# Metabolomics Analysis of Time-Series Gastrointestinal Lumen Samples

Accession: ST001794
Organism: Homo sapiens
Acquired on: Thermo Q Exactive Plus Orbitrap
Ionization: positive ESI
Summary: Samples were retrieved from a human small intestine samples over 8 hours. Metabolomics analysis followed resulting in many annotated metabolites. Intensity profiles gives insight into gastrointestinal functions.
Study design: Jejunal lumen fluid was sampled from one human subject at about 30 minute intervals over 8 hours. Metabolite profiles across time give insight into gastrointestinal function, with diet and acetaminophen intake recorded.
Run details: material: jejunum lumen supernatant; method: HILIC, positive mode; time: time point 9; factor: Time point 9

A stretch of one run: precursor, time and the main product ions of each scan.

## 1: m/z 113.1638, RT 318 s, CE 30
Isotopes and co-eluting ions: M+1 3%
mz <- c(70.0655, 96.0809)
intensity <- c(68, 100)

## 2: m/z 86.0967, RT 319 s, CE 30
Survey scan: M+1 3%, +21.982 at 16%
mz <- c(69.0701, 86.0966)
intensity <- c(9, 100)

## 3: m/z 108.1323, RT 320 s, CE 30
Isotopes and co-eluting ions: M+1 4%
mz <- c(58.0656, 60.0812, 61.0874, 108.1324)
intensity <- c(2, 11, 7, 100)

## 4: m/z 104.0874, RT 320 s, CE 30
mz <- c(58.0655, 59.0732, 60.0811)
intensity <- c(8, 3, 100)

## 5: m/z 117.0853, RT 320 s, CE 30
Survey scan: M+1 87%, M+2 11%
mz <- c(89.0901, 93.1122, 107.1158, 117.0853)
intensity <- c(14, 2, 3, 100)

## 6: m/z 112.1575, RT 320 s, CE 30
mz <- c(95.0242)
intensity <- c(100)

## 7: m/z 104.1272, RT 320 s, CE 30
mz <- c(58.0655, 59.0734, 60.0811, 104.1286)
intensity <- c(7, 3, 100, 3)

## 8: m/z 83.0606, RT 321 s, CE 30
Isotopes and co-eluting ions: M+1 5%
mz <- c(56.0499, 83.0606)
intensity <- c(2, 100)

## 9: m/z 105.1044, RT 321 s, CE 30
mz <- c(58.0655, 59.0688, 60.0811, 61.0845)
intensity <- c(5, 8, 70, 100)

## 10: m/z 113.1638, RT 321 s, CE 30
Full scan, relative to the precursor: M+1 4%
mz <- c(66.1157, 69.1375, 113.1638)
intensity <- c(1, 26, 100)

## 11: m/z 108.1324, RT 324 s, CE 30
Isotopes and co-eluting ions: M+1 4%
mz <- c(58.0655, 59.0734, 60.0811, 61.0874, 108.1323)
intensity <- c(1, 1, 12, 7, 100)

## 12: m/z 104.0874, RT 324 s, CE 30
mz <- c(58.0655, 59.0734, 60.0811)
intensity <- c(6, 2, 100)

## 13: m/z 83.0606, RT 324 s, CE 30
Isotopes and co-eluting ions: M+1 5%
mz <- c(56.0498, 83.0606)
intensity <- c(2, 100)

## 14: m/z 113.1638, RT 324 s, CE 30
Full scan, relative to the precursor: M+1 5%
mz <- c(66.1155, 69.1375, 113.1637)
intensity <- c(1, 24, 100)

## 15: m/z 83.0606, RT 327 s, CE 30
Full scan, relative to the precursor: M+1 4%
mz <- c(56.0499, 83.0606)
intensity <- c(2, 100)

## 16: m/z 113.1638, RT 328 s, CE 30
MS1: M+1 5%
mz <- c(70.0654, 78.8751, 96.0809)
intensity <- c(86, 17, 100)

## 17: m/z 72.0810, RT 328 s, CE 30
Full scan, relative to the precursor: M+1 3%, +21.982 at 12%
mz <- c(55.0547, 72.0810)
intensity <- c(2, 100)

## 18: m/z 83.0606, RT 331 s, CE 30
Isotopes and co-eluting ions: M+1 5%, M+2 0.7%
mz <- c(56.0499, 83.0606)
intensity <- c(2, 100)

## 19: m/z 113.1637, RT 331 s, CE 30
mz <- c(60.9866, 70.0653, 96.0810)
intensity <- c(22, 36, 100)

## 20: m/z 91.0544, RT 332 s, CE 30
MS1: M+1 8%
mz <- c(65.0389, 91.0544)
intensity <- c(15, 100)

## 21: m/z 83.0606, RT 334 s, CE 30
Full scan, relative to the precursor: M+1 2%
mz <- c(56.0499, 83.0606)
intensity <- c(2, 100)

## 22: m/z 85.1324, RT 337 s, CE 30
mz <- c(66.1156, 68.1297, 85.1324)
intensity <- c(46, 100, 47)

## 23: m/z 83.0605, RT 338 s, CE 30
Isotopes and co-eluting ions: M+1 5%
mz <- c(56.0499, 83.0605)
intensity <- c(2, 100)

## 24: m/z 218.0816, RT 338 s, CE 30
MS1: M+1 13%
mz <- c(190.0866, 218.0818)
intensity <- c(1, 100)

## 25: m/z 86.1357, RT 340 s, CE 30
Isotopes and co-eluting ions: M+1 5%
mz <- c(67.1130, 67.1189, 68.1296, 69.1330, 86.1356)
intensity <- c(6, 42, 3, 100, 49)

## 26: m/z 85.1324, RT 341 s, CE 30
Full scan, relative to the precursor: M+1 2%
mz <- c(66.1156, 68.1297, 85.1324)
intensity <- c(46, 100, 46)

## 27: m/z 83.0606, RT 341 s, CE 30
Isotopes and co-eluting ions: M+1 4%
mz <- c(56.0499, 83.0606)
intensity <- c(2, 100)

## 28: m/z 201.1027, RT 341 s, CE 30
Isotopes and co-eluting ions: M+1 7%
mz <- c(199.2059, 201.1028)
intensity <- c(1, 100)

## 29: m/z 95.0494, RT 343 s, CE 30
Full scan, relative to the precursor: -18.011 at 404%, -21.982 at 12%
mz <- c(67.0544, 95.0494)
intensity <- c(14, 100)

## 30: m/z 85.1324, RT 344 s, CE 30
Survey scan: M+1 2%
mz <- c(66.1156, 68.1297, 85.1324)
intensity <- c(47, 100, 46)

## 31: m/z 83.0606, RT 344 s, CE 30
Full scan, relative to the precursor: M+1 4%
mz <- c(56.0499, 83.0606)
intensity <- c(2, 100)

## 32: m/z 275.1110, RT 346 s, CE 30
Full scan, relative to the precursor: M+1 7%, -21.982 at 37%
mz <- c(125.0709, 275.1108)
intensity <- c(1, 100)

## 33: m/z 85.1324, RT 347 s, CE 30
mz <- c(66.1156, 68.1297, 85.1324)
intensity <- c(45, 100, 45)

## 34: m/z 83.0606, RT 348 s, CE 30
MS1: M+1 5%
mz <- c(56.0499, 83.0606)
intensity <- c(2, 100)

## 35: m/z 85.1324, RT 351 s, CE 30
mz <- c(66.1156, 68.1297, 85.1324)
intensity <- c(47, 100, 47)

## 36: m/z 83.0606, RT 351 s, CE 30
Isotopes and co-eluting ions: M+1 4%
mz <- c(56.0499, 83.0605)
intensity <- c(2, 100)

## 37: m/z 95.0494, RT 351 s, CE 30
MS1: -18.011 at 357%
mz <- c(67.0546, 95.0494)
intensity <- c(16, 100)

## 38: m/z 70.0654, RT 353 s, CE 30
mz <- c(68.0497, 70.0653)
intensity <- c(1, 100)

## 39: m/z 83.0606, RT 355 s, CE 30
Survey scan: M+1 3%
mz <- c(56.0499, 83.0606)
intensity <- c(2, 100)

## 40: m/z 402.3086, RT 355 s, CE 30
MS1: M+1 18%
mz <- c(59.0608, 86.0965, 199.1808, 227.1752)
intensity <- c(100, 3, 2, 3)

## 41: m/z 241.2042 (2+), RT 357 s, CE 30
mz <- c(58.0655, 81.0700, 84.0811, 95.0861, 123.1172, 140.1443, 197.6268, 241.2043, 304.1830, 342.2651, 343.2681)
intensity <- c(100, 13, 7, 2, 31, 7, 9, 55, 2, 54, 4)

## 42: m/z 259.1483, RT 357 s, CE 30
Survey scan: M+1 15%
mz <- c(58.2976, 70.9869, 79.2744, 92.3749, 97.1771, 173.2906, 200.6494, 202.4450)
intensity <- c(71, 62, 70, 57, 68, 59, 100, 65)

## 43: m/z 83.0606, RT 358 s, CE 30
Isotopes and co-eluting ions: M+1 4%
mz <- c(56.0499, 83.0606)
intensity <- c(2, 100)

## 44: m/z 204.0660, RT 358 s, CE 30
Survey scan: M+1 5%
mz <- c(81.0337, 204.0664)
intensity <- c(100, 3)

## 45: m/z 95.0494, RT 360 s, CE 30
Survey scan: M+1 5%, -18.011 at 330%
mz <- c(67.0542, 95.0494)
intensity <- c(19, 100)

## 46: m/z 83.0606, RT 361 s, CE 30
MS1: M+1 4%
mz <- c(56.0498, 83.0606)
intensity <- c(2, 100)

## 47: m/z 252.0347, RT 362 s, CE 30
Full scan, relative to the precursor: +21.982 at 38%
mz <- c(119.1353, 187.2041, 235.0074)
intensity <- c(7, 8, 100)

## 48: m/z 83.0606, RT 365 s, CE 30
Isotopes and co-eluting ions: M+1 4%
mz <- c(56.0499, 83.0606)
intensity <- c(2, 100)

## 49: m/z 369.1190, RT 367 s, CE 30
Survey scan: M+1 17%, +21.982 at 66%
mz <- c(145.0289, 177.0552)
intensity <- c(18, 100)

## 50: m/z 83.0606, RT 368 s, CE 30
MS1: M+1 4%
mz <- c(56.0499, 83.0606)
intensity <- c(2, 100)

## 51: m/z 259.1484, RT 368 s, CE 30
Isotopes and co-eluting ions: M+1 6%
mz <- c(97.0288, 99.1009, 102.9233)
intensity <- c(100, 28, 30)

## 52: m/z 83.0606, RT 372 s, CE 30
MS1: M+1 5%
mz <- c(56.0498, 83.0606)
intensity <- c(3, 100)

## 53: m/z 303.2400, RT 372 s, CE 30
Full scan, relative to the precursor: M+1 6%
mz <- c(59.0607, 161.9657, 180.1016)
intensity <- c(100, 2, 5)

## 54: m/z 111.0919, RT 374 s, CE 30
mz <- c(70.0654, 111.0920)
intensity <- c(22, 100)

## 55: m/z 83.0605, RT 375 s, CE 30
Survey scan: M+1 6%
mz <- c(56.0499, 83.0606)
intensity <- c(2, 100)

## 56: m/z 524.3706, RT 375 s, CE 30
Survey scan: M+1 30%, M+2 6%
mz <- c(59.0607)
intensity <- c(100)

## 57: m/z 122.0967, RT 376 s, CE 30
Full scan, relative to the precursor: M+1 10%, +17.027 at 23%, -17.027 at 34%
mz <- c(79.0544, 122.0967)
intensity <- c(1, 100)

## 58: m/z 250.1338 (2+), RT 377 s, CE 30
mz <- c(80.0497, 93.0576, 121.5630, 135.5785, 136.0760, 175.1121, 188.5999, 191.1088, 250.1340, 348.1604, 349.1639, 363.1841, 364.1895, 420.2178)
intensity <- c(12, 12, 3, 9, 5, 1, 1, 1, 100, 7, 1, 8, 1, 3)

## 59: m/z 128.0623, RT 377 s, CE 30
mz <- c(51.4158, 51.6945, 53.6782, 54.1261, 79.8987, 128.0624)
intensity <- c(1, 1, 1, 1, 1, 100)

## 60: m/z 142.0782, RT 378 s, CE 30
mz <- c(51.0359, 86.0968, 96.0321, 96.0527, 106.0476, 142.0784)
intensity <- c(3, 22, 3, 19, 5, 100)
